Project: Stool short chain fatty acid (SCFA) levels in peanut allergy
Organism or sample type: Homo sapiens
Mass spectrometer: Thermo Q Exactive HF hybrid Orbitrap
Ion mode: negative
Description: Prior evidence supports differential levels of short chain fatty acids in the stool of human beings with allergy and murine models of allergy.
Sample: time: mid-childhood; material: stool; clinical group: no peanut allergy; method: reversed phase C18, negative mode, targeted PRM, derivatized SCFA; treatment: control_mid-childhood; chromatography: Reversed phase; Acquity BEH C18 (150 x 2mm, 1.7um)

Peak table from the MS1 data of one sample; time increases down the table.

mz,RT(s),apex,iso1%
256.8951,404,5.6e3,-
173.0448,404,5.2e3,-
169.0862,404,5.0e3,-
174.9138,404,1.5e4,-
360.2396,404,7.6e3,-
156.0657,404,6.1e3,-
180.8122,405,6.4e3,-
199.0970,405,1.5e4,-
238.0468,405,8.2e3,-
189.8701,405,6.3e3,-
171.8311,406,7.1e3,-
180.9304,407,7.9e3,-
160.9142,407,7.0e3,-
169.0862,407,5.0e3,-
171.8311,407,5.9e3,-
314.9242,407,5.1e3,-
463.8963,407,6.0e3,-
424.8186,407,5.9e3,-
219.8623,407,5.7e3,-
328.1072,407,5.4e3,-
154.0137,407,1.5e4,-
171.1019,407,9.8e3,-
369.9059,407,8.7e3,-
226.9005,407,5.0e3,-
171.8312,408,8.0e3,-
319.1049,408,2.4e4,-
355.1265,408,1.4e4,-
244.8975,408,5.4e3,-
168.9481,408,6.7e3,-
236.9362,408,5.2e3,-
242.8748,409,6.2e3,-
217.1078,409,5.5e3,-
322.8931,409,5.3e3,-
468.8970,409,7.4e3,-
345.8644,409,6.0e3,-
487.1699,409,1.2e4,-
306.9378,409,6.4e3,-
264.9285,409,6.4e3,-
201.9056,410,8.1e3,-
165.8936,410,6.0e3,-
314.8741,410,5.6e3,-
163.8966,410,1.5e4,-
189.0762,410,5.0e3,-
235.9905,410,9.7e3,-
225.0016,410,6.8e3,-
357.1208,411,1.2e4,-
200.9400,411,6.5e3,-
212.0197,411,1.5e4,-
165.0297,411,1.3e4,-
315.0911,411,9.4e3,-
235.8624,411,9.1e3,-
376.1153,411,5.8e3,-
170.8701,411,5.5e3,-
259.1188,412,5.0e3,-
327.1274,412,9.8e3,-
256.8950,412,6.3e3,-
278.1147,412,2.7e4,-
160.9145,412,9.2e3,-
209.9186,412,8.8e3,-
191.9312,412,5.4e3,-
343.1586,412,5.1e3,-
376.9041,413,9.0e3,-
180.8124,413,7.3e3,-
200.9858,413,9.9e3,-
391.8972,413,6.2e3,-
356.8309,413,7.2e3,-
342.9477,414,1.3e4,-
151.0391,414,1.1e4,-
390.9016,414,8.8e3,-
337.8892,414,8.8e3,-
175.0604,414,6.5e3,-
231.0873,414,1.4e4,-
261.8510,414,1.1e4,-
210.9835,414,1.1e4,-
312.9960,414,1.1e4,-
269.1033,414,1.1e4,-
384.8848,414,7.9e3,-
252.0748,414,2.0e4,-
174.9965,414,1.7e4,-
174.9146,414,1.4e4,-
163.9405,414,1.1e4,-
389.0246,415,1.9e4,-
442.8943,415,1.5e4,-
160.8918,415,1.5e4,-
349.9950,415,1.4e4,-
209.9350,415,1.3e4,-
197.0812,415,9.9e3,-
305.0007,415,2.4e4,-
293.0305,415,2.0e4,-
322.0219,415,1.9e4,-
447.1551,415,2.6e4,-
480.1273,415,2.6e4,-
415.9856,415,2.3e4,-
331.0401,415,2.1e4,-
157.0497,415,1.4e4,-
356.9242,415,1.2e4,-
169.0912,416,2.7e4,-
308.9164,416,2.4e4,-
288.9533,416,2.3e4,-
232.7637,416,2.2e4,-
289.1203,416,2.1e4,-
277.0968,416,1.9e4,-
224.9210,416,1.9e4,-
246.9363,416,1.8e4,-
292.9090,416,1.8e4,-
155.8733,416,1.7e4,-
251.0072,416,1.6e4,-
314.9980,416,2.2e4,-
301.1203,416,2.2e4,-
178.0251,416,1.6e4,-
159.1017,416,1.5e4,-
195.0933,416,1.4e4,-
180.9293,416,1.1e4,-
230.7659,416,2.2e4,-
329.1516,416,2.1e4,-
244.9853,416,1.9e4,-
383.0171,416,1.7e4,-
331.1674,416,1.6e4,-
288.9366,417,2.1e4,-
339.9660,417,2.1e4,-
424.0193,417,2.0e4,-
349.0792,417,1.7e4,-
150.9459,417,1.2e4,-
321.0314,417,2.2e4,-
313.0291,417,2.1e4,-
174.9139,417,1.9e4,-
362.9411,417,2.0e4,-
327.0849,417,1.9e4,-
154.8976,417,1.7e4,-
220.9125,417,1.7e4,-
242.0574,417,1.4e4,-
296.8904,417,1.4e4,-
402.8989,417,1.0e4,-
196.9463,418,1.7e4,-
401.9257,418,1.5e4,-
248.9094,418,1.4e4,-
385.9394,418,9.7e3,-
338.1360,418,2.1e4,-
269.1031,418,1.7e4,-
152.0456,418,1.7e4,-
228.9600,418,1.4e4,-
379.9221,418,1.2e4,-
187.9338,418,1.1e4,-
192.0660,418,9.4e3,-
295.0799,418,2.6e4,-
165.0661,418,2.2e4,-
265.8900,418,1.9e4,-
327.9740,418,1.5e4,-
388.8915,418,1.0e4,-
185.0061,418,9.1e3,-
181.0156,418,8.6e3,-
298.9435,419,1.8e4,-
332.9378,419,1.5e4,-
284.9246,419,1.4e4,-
325.8623,419,1.3e4,-
307.9692,419,1.2e4,-
417.1530,419,2.2e4,-
257.9190,419,1.5e4,-
342.9666,419,1.3e4,-
199.9208,419,1.2e4,-
249.9049,419,9.0e3,-
290.8736,419,8.8e3,-
298.1046,419,1.7e4,-
216.9368,419,1.7e4,-
230.8996,419,1.6e4,-
334.9348,419,1.0e4,-
221.9025,419,9.7e3,-
305.9669,419,9.6e3,-
283.9134,419,1.4e4,-
203.2179,419,1.3e4,-
294.9852,419,1.2e4,-
286.9082,419,1.2e4,-
295.9053,419,1.0e4,-
174.9977,419,8.4e3,-
231.1236,419,8.1e3,-
188.8869,419,7.4e3,-
234.7611,420,1.3e4,-
190.9039,420,1.2e4,-
248.8870,420,9.3e3,-
390.9018,420,8.2e3,-
284.8863,420,6.9e3,-
162.9116,420,6.2e3,-
153.9323,420,6.0e3,-
305.9714,420,2.0e4,-
316.9061,420,1.2e4,-
180.9229,420,1.2e4,-
182.8994,420,1.2e4,-
399.9200,420,1.1e4,-
235.8608,420,1.0e4,-
196.9213,420,1.0e4,-
305.9177,420,9.0e3,-
242.8747,420,8.5e3,-
196.8942,420,6.6e3,-
292.8705,420,6.6e3,-
189.0762,420,5.9e3,-
385.8802,420,5.3e3,-
180.8122,420,1.1e4,-
323.9005,420,8.8e3,-
437.8487,420,7.9e3,-
189.8701,420,6.1e3,-
216.9186,421,8.6e3,-
193.0500,421,7.7e3,-
166.9425,421,7.6e3,-
417.9253,421,6.3e3,-
176.9514,421,1.7e4,-
297.9008,421,1.2e4,-
154.9896,421,1.2e4,-
317.8923,421,8.3e3,-
237.8974,421,7.5e3,-
225.1129,421,5.6e3,-
292.9091,421,1.2e4,-
223.9018,421,8.8e3,-
215.9261,421,8.4e3,-
157.0861,421,7.5e3,-
204.9662,421,6.5e3,-
314.9239,421,6.4e3,-
311.0961,421,6.2e3,-
201.0763,421,6.1e3,-
279.9547,421,1.1e4,-
295.8818,422,6.8e3,-
239.1287,422,6.1e3,-
273.9235,422,5.7e3,-
186.1129,422,5.4e3,-
316.0940,422,2.2e4,-
309.8797,422,1.6e4,-
293.8850,422,1.6e4,-
231.0873,422,1.4e4,-
180.9298,422,9.0e3,-
187.8882,422,6.0e3,-
204.9019,422,5.3e3,-
228.0956,422,2.6e4,-
213.0553,422,1.2e4,-
282.9497,422,9.3e3,-
160.9145,422,8.6e3,-
282.9537,422,6.9e3,-
350.8585,422,6.1e3,-
411.8553,422,5.7e3,-
187.0137,422,5.7e3,-
180.9119,422,5.7e3,-
392.8699,422,5.6e3,-
236.9362,422,5.4e3,-
190.0140,423,1.5e4,-
190.8878,423,9.0e3,-
171.0192,423,7.4e3,-
180.8121,423,7.0e3,-
257.1395,423,5.0e3,-
398.8867,423,6.1e3,-
463.8963,423,6.0e3,-
243.0873,423,5.0e3,-
228.9633,424,1.3e4,-
168.9194,424,5.3e3,-
316.8749,424,5.8e3,-
216.9281,424,5.5e3,-
199.0970,424,1.2e4,-
335.1000,424,9.9e3,-
341.9058,424,5.7e3,-
186.9386,424,5.4e3,-
170.8701,424,5.3e3,-
242.8748,425,6.0e3,-
163.0392,425,5.5e3,-
189.9205,425,6.8e3,-
176.8834,425,6.0e3,-
257.8192,425,1.1e4,-
365.8893,425,9.0e3,-
343.8938,425,7.5e3,-
168.9478,425,7.1e3,-
230.1113,425,6.0e3,-
216.8983,425,5.7e3,-
217.1078,425,5.6e3,-
291.8747,425,5.4e3,-
312.1723,425,5.1e3,-
219.8623,425,6.0e3,-
249.9187,425,6.0e3,-
171.0192,425,5.6e3,-
156.9149,426,7.7e3,-
180.9291,426,8.6e3,-
226.9005,426,6.0e3,-
292.8705,426,5.9e3,-
158.8921,426,5.5e3,-
173.0448,426,5.3e3,-
444.8914,426,5.0e3,-
314.9242,427,5.6e3,-
199.8991,427,1.6e4,-
271.1189,427,1.1e4,-
389.8919,427,7.8e3,-
168.8355,427,6.5e3,-
369.8612,427,5.8e3,-
259.1188,427,5.1e3,-
215.0921,427,9.3e3,-
171.8312,427,7.6e3,-
174.9139,427,1.3e4,-
235.8610,427,8.7e3,-
241.0387,427,6.0e3,-
223.0281,428,6.0e3,-
287.0445,428,9.7e3,-
166.9258,428,9.5e3,-
200.9190,428,6.9e3,-
175.0604,429,6.2e3,-
324.8825,429,9.5e3,-
255.0332,429,6.5e3,-
189.9205,429,5.4e3,-
424.8186,429,5.2e3,-
160.9346,429,5.2e3,-
242.8745,430,6.3e3,-
195.0599,430,6.0e3,-
317.0619,430,1.1e4,-
180.9118,430,5.9e3,-
202.9604,430,5.6e3,-
309.8702,430,9.0e3,-
385.9393,430,5.6e3,-
154.9456,430,5.5e3,-
462.8795,430,7.3e3,-
193.9261,431,5.5e3,-
263.8894,431,5.5e3,-
405.8768,431,5.4e3,-
430.9286,431,5.1e3,-
253.9551,431,2.0e4,-
236.9362,431,7.2e3,-
171.8312,431,7.1e3,-
411.8550,431,5.7e3,-
367.9068,431,5.0e3,-
207.9842,431,5.0e3,-
174.9964,431,1.4e4,-
210.9495,431,7.4e3,-
186.9386,431,5.2e3,-
267.8481,432,1.1e4,-
235.9906,432,9.5e3,-
207.9183,432,7.6e3,-
180.9292,432,9.3e3,-
411.8939,432,6.7e3,-
225.1130,432,6.3e3,-
237.9242,432,5.7e3,-
175.0604,432,5.1e3,-
156.0657,432,5.1e3,-
339.9085,433,9.4e3,-
345.8644,433,5.4e3,-
265.9276,433,5.3e3,-
180.0407,433,2.2e4,-
226.9001,433,6.2e3,-
404.0850,433,5.4e3,-
207.8773,433,5.0e3,-
409.0768,434,1.8e4,-
174.9140,434,1.4e4,-
377.0659,434,1.2e4,-
179.9805,434,7.9e3,-
217.1078,434,5.2e3,-
184.8891,434,5.1e3,-
160.9142,434,7.3e3,-
387.0950,434,5.6e3,-
216.8983,434,5.4e3,-
398.8868,434,5.3e3,-
417.9252,434,5.9e3,-
189.8700,434,5.1e3,-
257.1031,435,1.3e4,-
235.8613,435,9.1e3,-
255.1238,435,7.0e3,-
168.9481,435,7.3e3,-
390.9018,435,6.9e3,-
173.1176,435,6.8e3,-
222.9108,435,6.7e3,-
180.8123,435,5.1e3,-
317.0891,436,7.5e3,-
225.9154,436,7.2e3,-
488.8290,436,6.2e3,-
207.0506,436,6.7e3,-
187.0137,436,6.2e3,-
241.1081,436,5.3e3,-
242.8748,437,6.9e3,-
345.9019,437,5.3e3,-
170.8701,437,5.1e3,-
204.9562,437,5.5e3,-
160.8412,437,8.1e3,-
296.1444,437,5.6e3,-
174.9962,438,1.4e4,-
162.9116,438,6.5e3,-
293.1257,438,1.8e4,-
171.8312,438,7.6e3,-
193.9261,438,5.5e3,-
180.8120,438,6.0e3,-
371.1537,438,5.2e3,-
176.8834,438,5.0e3,-
312.9355,438,5.0e3,-
285.1345,439,5.1e3,-
214.1445,439,1.8e4,-
249.0744,439,1.4e4,-
235.9899,439,9.5e3,-
158.8921,439,5.1e3,-
343.8938,439,5.8e3,-
196.8942,439,5.3e3,-
182.0643,439,1.1e4,-
311.0961,439,6.5e3,-
193.0500,439,5.8e3,-
285.0513,439,5.6e3,-
153.9323,439,5.4e3,-
259.0137,439,5.3e3,-
273.9235,440,5.9e3,-
230.7661,440,5.1e3,-
266.0784,440,2.2e4,-
174.9974,440,1.3e4,-
180.9296,440,8.7e3,-
